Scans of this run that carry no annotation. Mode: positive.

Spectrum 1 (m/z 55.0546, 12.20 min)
53.003:18%,53.039:39%,55.055:100%

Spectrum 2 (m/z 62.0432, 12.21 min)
52.130:4%,62.043:100%

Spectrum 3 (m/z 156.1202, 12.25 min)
72.937:5%,77.042:10%,90.948:6%,92.874:4%,93.037:4%,105.073:100%,113.964:7%,114.967:8%,115.055:5%,128.007:31%,131.974:9%,132.976:9%,133.104:42%,136.136:4%

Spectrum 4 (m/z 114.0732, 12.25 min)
55.055:3%,68.050:3%,69.070:2%,71.029:11%,72.081:14%,72.937:81%,73.047:25%,79.021:3%,80.034:8%,86.060:3%,86.071:4%,90.948:53%,91.001:3%,91.057:100%,108.958:14%

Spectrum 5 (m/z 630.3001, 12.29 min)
86.093:5%,86.099:9%,104.102:21%,104.110:60%,184.077:20%,409.254:8%,447.234:20%,533.249:15%,535.247:3%,571.227:100%,594.339:3%,630.301:26%

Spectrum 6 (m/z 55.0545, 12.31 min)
51.023:2%,53.003:19%,53.039:36%,53.522:1%,55.055:100%

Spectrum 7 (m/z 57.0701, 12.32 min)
53.003:100%

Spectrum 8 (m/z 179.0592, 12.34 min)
53.032:30%,55.935:41%,81.890:40%,88.968:44%,119.085:82%,128.951:84%,146.961:66%,147.038:83%,155.975:100%,161.096:77%

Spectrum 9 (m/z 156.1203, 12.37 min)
56.032:3%,56.965:7%,72.937:10%,73.938:5%,77.042:8%,90.948:5%,92.080:9%,93.036:6%,93.057:4%,105.073:100%,113.964:10%,114.965:7%,128.007:18%,133.105:32%,142.046:18%

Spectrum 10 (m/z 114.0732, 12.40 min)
55.055:3%,68.050:3%,71.029:20%,72.081:15%,72.937:100%,73.047:25%,79.021:2%,80.034:12%,86.060:3%,86.071:3%,90.948:58%,91.001:4%,91.057:98%,92.053:2%,108.958:15%

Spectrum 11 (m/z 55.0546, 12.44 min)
51.023:2%,51.101:1%,53.003:19%,53.039:39%,55.055:100%

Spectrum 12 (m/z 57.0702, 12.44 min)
53.003:100%

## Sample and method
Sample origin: Homo sapiens
Material: plasma
Method: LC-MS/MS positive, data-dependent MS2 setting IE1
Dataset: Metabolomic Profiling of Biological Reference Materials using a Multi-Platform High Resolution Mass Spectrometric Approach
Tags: Metabolomics, Biofluid
MassIVE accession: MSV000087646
